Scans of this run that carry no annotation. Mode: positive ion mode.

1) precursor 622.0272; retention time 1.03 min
mass,Relative
187.946,7
290.921,7
292.918,9
351.961,7
393.973,9
414.980,6
415.967,9
422.490,7
442.871,7
475.989,18
479.204,8
494.788,7
540.012,10
544.995,11
558.005,8
597.438,7
611.738,8
622.026,100

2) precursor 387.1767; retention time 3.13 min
mass,Relative
107.086,100
125.054,46
155.069,42
169.107,44
177.094,52
178.062,46
185.015,46
188.051,45
192.073,47
193.102,44
206.104,52
225.105,54
229.076,50
243.069,44
254.159,48
268.117,45
315.104,46
357.171,53

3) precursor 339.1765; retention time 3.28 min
mass,Relative
165.050,14
168.105,11
179.067,25
183.117,11
193.086,10
195.110,11
207.100,83
208.102,24
221.114,34
235.138,12
261.112,15
267.115,17
279.116,14
297.226,11
303.155,18
305.172,75
306.179,26
339.177,100

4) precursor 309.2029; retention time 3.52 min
mass,Relative
105.069,7
113.059,6
132.999,6
137.919,6
140.144,6
196.885,6
196.907,6
200.116,6
203.057,6
221.032,6
227.035,6
247.117,6
255.290,6
269.011,6
273.206,6
306.173,7
307.192,12
309.203,100

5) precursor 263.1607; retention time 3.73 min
mass,Relative
128.064,8
146.101,9
159.204,9
162.970,9
182.999,7
185.086,8
197.073,9
198.988,8
201.086,9
205.122,7
214.941,7
215.028,7
221.871,9
229.137,8
233.019,8
235.089,7
243.175,8
263.162,100

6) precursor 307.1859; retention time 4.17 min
mass,Relative
115.119,38
119.085,29
174.035,45
179.078,29
189.926,31
206.130,62
221.029,31
222.039,100
231.090,29
251.122,34
258.020,36
267.102,34
273.226,29
277.099,38
290.083,35
301.030,33
305.167,50
305.216,30

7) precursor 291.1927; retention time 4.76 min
mass,Relative
58.961,5
101.005,5
144.105,7
145.907,4
151.075,4
166.095,5
167.004,4
178.158,5
187.237,4
189.023,4
219.172,4
228.258,6
260.128,7
260.286,6
265.144,6
275.194,6
289.145,6
291.197,100

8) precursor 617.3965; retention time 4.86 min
mass,Relative
116.992,10
145.021,18
173.059,9
215.107,9
257.113,19
259.105,15
263.145,12
303.181,12
305.156,9
309.208,10
313.174,46
331.184,100
332.189,24
333.187,17
334.185,9
347.168,13
408.071,11
473.227,9

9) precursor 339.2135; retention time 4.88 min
mass,Relative
121.066,10
122.870,5
194.123,8
207.096,14
227.098,5
235.130,100
236.134,24
237.141,5
257.102,6
261.111,6
265.131,6
291.193,42
292.195,8
300.174,6
309.200,10
321.280,9
325.168,7
337.280,6

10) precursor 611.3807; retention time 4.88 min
mass,Relative
227.092,21
239.096,52
240.099,15
245.102,17
257.105,89
258.108,19
259.109,12
275.118,36
289.126,14
291.195,18
292.189,12
307.157,44
308.163,29
325.170,100
326.170,22
341.161,14
343.180,56
439.234,15

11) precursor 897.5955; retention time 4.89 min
mass,Relative
239.096,71
240.100,14
257.106,81
258.111,11
275.116,66
307.159,61
325.169,61
326.170,28
331.181,18
343.180,34
439.237,25
507.297,38
508.302,18
575.362,12
611.382,100
612.384,31
613.382,14
617.395,13

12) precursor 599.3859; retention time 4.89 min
mass,Relative
121.064,4
122.065,7
194.128,9
224.134,6
235.132,21
236.135,16
237.139,7
291.199,3
309.203,100
309.266,4
310.207,85
311.207,23
312.076,4
312.210,6
313.175,44
314.175,5
331.182,5
429.775,3

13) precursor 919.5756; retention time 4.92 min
mass,Relative
257.105,20
263.057,16
280.084,18
293.106,18
313.176,27
331.180,19
347.154,46
353.159,19
461.218,52
462.219,21
517.280,17
529.278,66
547.286,17
597.350,21
615.356,16
633.365,100
634.371,45
639.381,40

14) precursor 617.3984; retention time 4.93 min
mass,Relative
103.983,4
159.037,4
173.054,7
215.099,4
216.110,5
231.098,4
245.114,4
246.110,3
257.112,15
258.113,3
263.122,3
291.202,5
313.175,14
314.176,4
331.184,100
332.187,27
333.195,4
335.180,7

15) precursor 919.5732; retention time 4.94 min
mass,Relative
245.113,26
275.118,19
307.158,14
307.201,14
313.173,38
331.183,15
353.173,18
461.217,17
462.215,14
529.286,57
530.282,19
616.362,13
633.367,100
634.371,23
635.369,14
639.381,58
677.964,16
789.978,20

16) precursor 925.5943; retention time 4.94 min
mass,Relative
211.071,16
229.076,16
239.090,21
257.108,16
307.151,18
313.173,50
314.180,12
325.166,18
331.184,45
343.173,12
353.164,27
611.377,39
612.383,12
639.379,100
640.387,29
789.993,15
922.009,76
923.015,27

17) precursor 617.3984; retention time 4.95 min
mass,Relative
103.984,5
159.041,5
216.109,4
229.076,4
245.113,8
257.111,38
258.117,7
267.069,5
309.207,4
311.143,5
313.178,17
314.173,4
330.161,5
331.185,100
332.188,31
333.192,5
334.363,4
335.180,8

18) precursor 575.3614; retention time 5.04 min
mass,Relative
229.069,2
291.193,100
292.197,25
309.202,15
310.203,4
327.197,2

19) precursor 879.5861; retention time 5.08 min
mass,Relative
229.078,12
307.158,54
308.159,14
313.172,45
325.171,56
326.177,18
327.176,20
343.180,41
344.184,10
367.195,11
368.195,10
395.224,16
479.267,32
517.653,13
575.360,30
593.370,100
594.374,42
599.391,16

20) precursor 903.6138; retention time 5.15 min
mass,Relative
217.081,26
229.080,31
230.081,4
308.160,4
311.149,4
313.175,31
314.180,9
315.180,5
325.165,5
326.175,6
329.162,5
331.185,100
332.190,21
343.184,7
612.387,5
617.399,56
618.402,23
619.408,8

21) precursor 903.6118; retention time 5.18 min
mass,Relative
211.066,7
212.067,6
217.083,16
229.081,24
230.079,6
257.111,6
309.154,5
313.175,25
314.176,6
325.161,6
326.174,5
331.186,100
332.184,17
612.391,5
613.391,7
617.400,52
618.402,26
619.408,6

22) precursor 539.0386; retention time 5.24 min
mass,Relative
188.053,100
189.054,27
190.063,11
210.181,12
325.190,13
335.172,13
341.160,10
355.243,12
367.178,10
386.049,12
459.050,15
467.263,10
489.516,10
492.420,10
496.290,10
507.496,19
524.195,10
539.038,12

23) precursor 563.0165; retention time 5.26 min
mass,Relative
181.044,8
188.051,9
189.045,8
247.092,8
281.099,10
309.203,9
325.176,10
383.835,8
393.144,9
422.150,8
445.046,8
457.517,9
483.024,11
496.818,8
525.047,21
527.046,14
561.020,49
563.016,100

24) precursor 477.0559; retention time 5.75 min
mass,Relative
103.051,6
134.094,8
173.025,10
188.053,100
189.056,24
190.060,12
199.162,6
219.093,35
220.091,8
274.012,7
307.186,8
311.092,9
360.887,6
374.159,6
401.838,7
417.241,7
419.390,6
465.852,7

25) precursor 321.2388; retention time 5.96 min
mass,Relative
136.839,7
163.111,8
196.882,9
207.099,7
207.151,9
222.108,7
235.135,8
236.137,8
257.889,7
263.248,7
280.962,8
281.189,9
287.158,8
303.250,10
305.208,8
311.155,9
319.224,12
321.241,100

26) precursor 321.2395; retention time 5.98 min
mass,Relative
119.086,6
155.103,6
166.092,6
179.184,6
207.098,12
227.101,7
235.131,7
245.068,6
245.888,6
247.116,6
250.192,7
256.876,6
276.797,6
281.967,5
292.968,7
303.218,11
319.192,6
321.238,100

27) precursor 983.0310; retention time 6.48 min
mass,Relative
188.050,9
202.059,7
309.011,7
389.108,33
390.118,7
391.111,8
400.035,10
401.036,12
415.053,31
417.046,11
425.085,11
487.007,77
488.010,37
489.003,100
490.004,20
491.001,23
522.981,16
524.971,9

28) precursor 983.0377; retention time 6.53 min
mass,Relative
269.138,8
281.019,9
353.129,11
389.109,38
401.028,10
415.052,19
416.056,9
425.082,14
427.077,10
433.062,10
483.040,8
487.006,100
488.009,18
489.004,69
490.004,14
490.994,28
522.987,11
524.976,9

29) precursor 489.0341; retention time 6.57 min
mass,Relative
134.096,11
138.094,9
173.012,13
180.996,21
188.054,14
190.053,9
353.220,9
391.101,13
413.157,11
448.059,13
449.062,100
450.067,79
451.059,76
452.069,34
485.043,9
486.042,28
487.039,100
489.039,14

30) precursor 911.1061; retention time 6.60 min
mass,Relative
206.999,8
235.254,8
413.082,66
414.083,27
415.082,42
416.087,17
447.066,58
448.071,9
449.060,100
450.064,21
451.057,71
452.062,18
453.049,16
483.044,92
484.043,10
485.040,67
486.041,18
487.040,30

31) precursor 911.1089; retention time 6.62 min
mass,Relative
186.111,6
188.052,7
413.083,59
414.089,8
415.081,36
416.082,12
417.080,7
447.067,49
448.070,21
449.061,100
450.063,27
451.056,74
452.057,12
453.055,33
483.042,54
484.043,12
485.041,36
487.035,19

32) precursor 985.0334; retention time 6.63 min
mass,Relative
173.019,20
353.129,22
389.105,40
391.100,18
402.032,18
403.041,16
415.051,45
417.055,23
425.077,18
427.087,26
451.042,16
487.004,100
488.007,35
489.004,95
490.006,32
491.001,32
522.989,24
985.036,23

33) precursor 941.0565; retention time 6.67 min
mass,Relative
219.093,3
241.078,3
353.128,3
389.106,5
447.067,92
448.072,13
449.062,34
450.068,6
481.008,2
483.044,100
484.045,19
485.041,56
486.044,11
487.040,9

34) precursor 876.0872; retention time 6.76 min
mass,Relative
128.876,8
202.058,10
202.080,8
208.994,8
220.031,7
310.172,9
389.100,9
445.017,11
447.065,81
448.071,19
449.064,56
450.066,27
451.061,10
483.042,88
484.045,18
485.041,100
486.041,30
487.038,34

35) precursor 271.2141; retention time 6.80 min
mass,Relative
113.127,3
127.924,3
138.017,4
144.893,3
159.123,3
193.243,4
205.036,3
220.958,4
222.036,3
228.907,4
238.037,3
241.037,4
242.025,9
252.203,4
263.148,4
267.258,4
268.326,4
271.215,100

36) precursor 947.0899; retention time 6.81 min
mass,Relative
180.995,4
188.052,7
201.054,4
206.992,4
389.102,7
445.018,3
447.067,74
448.070,17
449.063,70
450.067,17
451.064,18
452.058,3
483.043,75
484.051,20
485.040,100
486.043,17
487.039,28
488.040,8

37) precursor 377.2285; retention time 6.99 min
mass,Relative
71.026,5
133.102,7
135.063,7
158.932,5
175.034,6
210.842,5
223.123,10
267.238,9
333.115,7
335.156,7
335.973,5
337.196,8
360.185,7
375.249,9
377.231,100

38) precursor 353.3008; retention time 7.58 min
mass,Relative
128.150,8
130.072,6
142.161,12
144.094,6
154.121,7
197.136,7
209.158,7
219.871,6
226.184,7
232.936,7
288.918,6
296.111,6
302.152,6
303.181,7
311.229,6
313.292,9
335.296,14
353.304,100

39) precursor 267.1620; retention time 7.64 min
mass,Relative
52.964,8
103.076,8
111.114,7
122.984,8
135.117,7
167.138,8
183.834,7
193.191,8
203.143,10
205.870,6
211.205,17
228.754,7
229.219,100
244.860,7
247.224,16
248.182,8
265.147,7
267.160,13

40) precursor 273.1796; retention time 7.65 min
mass,Relative
109.105,9
204.106,7
211.207,15
212.209,5
213.208,7
220.069,6
229.209,12
230.218,36
230.259,7
231.223,13
235.159,10
242.074,9
248.231,8
249.236,6
256.105,7
271.146,6
273.181,100

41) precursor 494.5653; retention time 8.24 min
mass,Relative
220.938,6
223.129,6
226.953,12
227.948,9
271.321,7
288.922,9
294.179,7
353.164,7
356.895,12
356.921,7
360.873,6
415.239,7
426.221,10
430.175,7
455.335,7
489.727,9
492.581,7
494.565,100

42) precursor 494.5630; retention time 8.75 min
mass,Relative
135.049,4
139.109,5
188.883,5
226.953,13
242.283,14
252.107,5
253.189,6
270.314,5
288.927,14
382.054,6
382.895,4
389.144,5
392.099,5
448.915,4
451.271,5
457.729,5
463.293,5
494.564,100

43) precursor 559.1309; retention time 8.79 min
mass,Relative
173.114,6
275.204,6
288.009,6
288.923,10
301.210,100
302.149,7
302.213,30
306.051,6
372.114,6
402.278,6
418.788,7
424.903,6
438.359,7
443.885,7
490.913,7
517.164,6
557.289,6
559.134,47

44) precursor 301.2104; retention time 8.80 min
mass,Relative
118.097,4
133.067,4
141.159,4
167.135,4
188.817,4
188.948,5
212.247,4
213.080,4
220.225,4
240.241,10
257.247,13
258.252,19
259.256,12
260.250,4
275.256,5
276.260,16
288.154,5
301.211,100

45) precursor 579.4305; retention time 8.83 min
mass,Relative
149.092,11
164.079,10
199.100,12
200.132,8
237.104,9
240.015,10
249.180,9
301.211,94
302.223,21
303.222,8
357.279,8
413.335,10
503.298,10
508.329,10
533.366,13
576.390,9
577.098,9
579.435,100

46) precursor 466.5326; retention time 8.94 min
mass,Relative
188.057,8
231.229,8
234.040,7
242.281,7
244.968,7
247.076,7
251.968,7
254.788,8
301.212,12
321.752,7
401.256,7
402.269,7
413.234,7
427.002,6
457.240,8
458.445,7
461.164,7
466.532,100

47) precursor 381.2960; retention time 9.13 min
mass,Relative
109.100,14
127.111,11
166.051,7
239.190,8
239.233,7
243.943,7
255.169,7
257.147,7
283.044,7
295.194,10
297.074,7
297.239,7
308.136,7
311.710,7
313.198,8
314.200,8
359.253,7
381.297,100

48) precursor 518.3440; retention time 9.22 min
mass,Relative
169.071,21
175.957,23
204.054,23
208.066,20
211.083,26
249.016,24
253.050,21
308.032,20
341.244,21
441.298,22
441.344,24
451.208,22
451.478,23
483.311,21
515.350,29
515.436,21
516.485,23
518.344,100

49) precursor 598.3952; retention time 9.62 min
mass,Relative
82.072,66
161.204,47
227.075,99
249.227,49
267.195,51
276.302,63
286.306,48
357.084,57
369.401,47
442.175,52
468.095,53
517.097,48
549.124,51
583.686,63
587.627,51
588.743,49
596.228,100
596.804,61

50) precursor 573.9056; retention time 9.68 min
mass,Relative
133.162,75
201.053,65
254.279,75
371.344,68
539.594,61
566.196,100
566.703,75
567.182,70

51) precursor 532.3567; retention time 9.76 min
mass,Relative
203.768,70
218.220,83
223.251,63
227.062,88
257.208,80
265.282,100
267.983,85
292.031,62
364.090,62
454.020,68
465.325,62
466.555,68
470.031,77
497.041,92
498.120,68
524.358,75
530.154,90
530.572,87

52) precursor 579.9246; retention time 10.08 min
mass,Relative
185.237,73
217.037,75
227.071,97
253.008,84
261.241,71
307.040,65
380.115,73
388.986,73
421.005,63
447.546,78
457.108,63
487.579,68
493.846,65
555.325,73
573.769,100
576.696,76
577.648,68
577.758,68

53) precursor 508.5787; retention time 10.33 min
mass,Relative
159.041,57
227.067,100
239.034,65
239.253,64
241.234,57
263.259,59
307.053,80
308.772,61
353.351,68
439.387,60
443.097,52
454.001,53
467.573,57
486.256,60
488.062,52
493.673,55
500.103,59
506.849,57

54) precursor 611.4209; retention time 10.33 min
mass,Relative
193.216,10
342.397,10
345.300,11
347.321,10
457.498,12
458.493,14
474.071,18
535.890,9
562.577,11
569.675,100
570.681,51
571.585,11
571.676,12
574.679,10
576.666,9
592.619,12
604.744,10
609.248,12

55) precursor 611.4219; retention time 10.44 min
mass,Relative
159.050,10
189.233,12
243.307,15
299.069,10
401.996,12
410.992,10
457.490,18
458.495,16
499.165,10
500.318,10
519.905,12
523.342,11
569.676,100
570.685,23
572.553,12
589.943,12
590.765,10
609.264,15

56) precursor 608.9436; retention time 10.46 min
mass,Relative
159.049,25
173.073,23
216.239,22
223.249,26
265.285,25
321.057,25
321.246,23
359.444,24
365.136,25
431.139,26
469.946,26
470.991,27
526.124,23
569.679,100
570.681,47
590.349,25
600.732,26
607.240,23

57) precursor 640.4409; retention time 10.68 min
mass,Relative
151.188,43
240.270,49
265.064,54
283.990,43
337.114,59
349.265,48
367.177,43
405.123,43
431.139,63
457.073,49
457.482,49
531.792,44
543.550,54
569.683,100
570.691,77
578.087,48
638.293,46
638.691,47

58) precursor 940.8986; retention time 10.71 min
mass,Relative
199.063,9
227.069,26
295.084,12
314.212,9
464.475,9
494.824,14
522.868,100
523.875,31
524.876,20
567.181,11
585.550,12
607.553,10
607.594,8
615.505,8
665.554,16
666.559,16
886.748,9
896.731,8

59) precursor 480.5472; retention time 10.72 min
mass,Relative
227.068,13
242.209,11
255.009,12
256.235,16
281.716,12
330.293,11
343.296,13
364.873,12
367.078,11
373.926,18
386.449,11
415.232,15
440.515,12
441.163,14
441.526,100
442.526,33
443.986,18
456.184,15

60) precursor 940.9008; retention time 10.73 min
mass,Relative
159.051,14
214.023,9
227.071,36
363.113,14
466.764,9
483.065,10
494.829,14
522.870,100
523.875,34
524.879,14
567.189,10
615.494,10
629.555,9
629.596,12
635.227,9
665.431,9
665.560,26
666.572,18

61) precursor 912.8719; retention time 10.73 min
mass,Relative
227.065,14
271.111,7
289.238,7
290.987,8
363.118,7
403.162,8
413.109,8
439.100,7
450.018,8
466.795,7
494.822,100
495.826,56
522.874,11
733.187,7
777.831,7
783.235,9
845.652,7
911.124,7

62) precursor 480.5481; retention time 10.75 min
mass,Relative
149.131,10
197.997,10
221.049,10
237.298,12
316.308,9
404.122,10
413.509,10
439.500,7
441.527,100
442.117,9
442.205,12
442.523,25
443.535,10
447.332,8
449.689,12
476.698,9
478.529,9
478.776,9

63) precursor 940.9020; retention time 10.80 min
mass,Relative
159.045,10
227.071,27
363.123,6
431.142,11
494.821,9
509.511,8
516.469,8
522.870,100
523.871,66
524.881,17
525.870,11
571.525,8
617.492,6
635.204,7
665.565,13
666.570,7
667.552,7
703.231,9

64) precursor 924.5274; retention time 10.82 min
mass,Relative
227.067,25
295.094,13
431.144,13
508.843,26
583.521,20
593.503,21
595.507,13
625.546,100
626.550,39
627.550,22
642.556,31
643.565,54
644.564,21
645.563,26
903.982,14
922.009,72
922.500,25
923.013,58

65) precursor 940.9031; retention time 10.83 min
mass,Relative
227.070,27
301.324,6
431.139,7
441.520,5
498.894,5
499.186,6
509.848,6
522.867,100
523.874,38
524.879,11
615.502,6
629.573,7
630.652,5
635.208,5
649.529,6
665.564,16
667.553,6
708.180,5

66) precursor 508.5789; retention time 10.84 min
mass,Relative
57.031,43
159.048,39
179.192,39
184.993,33
221.248,35
228.139,35
263.311,37
307.053,69
343.304,34
353.041,38
371.369,48
441.529,100
442.530,89
464.313,43
468.074,33
489.581,37
492.811,39
506.813,36

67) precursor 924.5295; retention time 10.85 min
mass,Relative
159.045,20
227.070,39
508.850,36
583.521,38
585.531,24
593.504,32
595.500,19
611.536,19
625.548,67
626.549,70
627.544,46
628.547,46
643.565,68
644.568,37
645.567,45
922.010,100
922.496,21
923.008,69

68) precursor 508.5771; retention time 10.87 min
mass,Relative
183.941,12
184.978,11
227.077,21
253.004,12
307.050,32
307.958,11
341.146,15
346.959,13
371.356,15
377.024,14
439.163,14
441.530,100
442.522,25
443.223,14
463.528,18
470.658,12
483.381,14
506.828,17

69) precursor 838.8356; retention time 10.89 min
mass,Relative
91.024,8
159.047,11
165.016,10
188.218,8
227.070,100
233.276,10
295.089,9
363.121,29
431.139,26
439.430,8
441.527,14
499.159,10
567.188,40
635.203,15
680.082,8
703.224,30
750.927,9
771.243,13

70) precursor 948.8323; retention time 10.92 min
mass,Relative
159.051,13
227.069,19
243.044,12
337.098,11
358.004,11
363.121,12
441.527,100
442.415,13
442.529,37
465.416,12
492.091,11
522.873,12
581.516,11
583.765,10
667.554,12
945.009,13
946.013,15
946.970,16

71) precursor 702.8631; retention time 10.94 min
mass,Relative
159.046,34
173.092,10
227.070,100
231.059,9
269.106,10
295.087,11
296.845,9
313.746,11
323.047,10
327.405,11
363.115,22
431.137,54
499.158,20
567.193,19
587.691,11
617.853,13
660.982,12
665.283,9

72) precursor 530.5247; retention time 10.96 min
mass,Relative
81.881,12
159.049,14
189.195,12
190.154,19
208.068,12
227.071,100
236.183,12
305.918,15
328.231,13
414.997,14
424.940,13
431.138,31
461.216,12
465.184,12
465.476,14
491.261,12
521.626,14
527.075,12

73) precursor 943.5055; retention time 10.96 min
mass,Relative
227.069,18
227.099,10
367.083,11
431.146,12
441.530,37
494.817,11
522.869,100
523.872,52
524.879,20
571.482,13
605.524,9
609.577,10
621.564,11
630.567,9
647.543,10
665.554,18
666.563,15
667.565,9

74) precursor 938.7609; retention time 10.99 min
mass,Relative
159.044,13
227.068,28
277.316,13
363.111,12
432.161,10
499.168,15
522.870,100
523.871,76
524.876,18
597.116,10
615.492,13
629.566,16
635.265,10
665.556,25
666.583,10
703.230,10
771.251,11
936.025,11

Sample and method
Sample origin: Cyanobacteria
MS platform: maXis
Preparation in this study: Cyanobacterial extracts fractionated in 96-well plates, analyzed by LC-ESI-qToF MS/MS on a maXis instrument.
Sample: method: LC-ESI-qToF MS/MS, maXis
Project: Cyanobacteria
Repository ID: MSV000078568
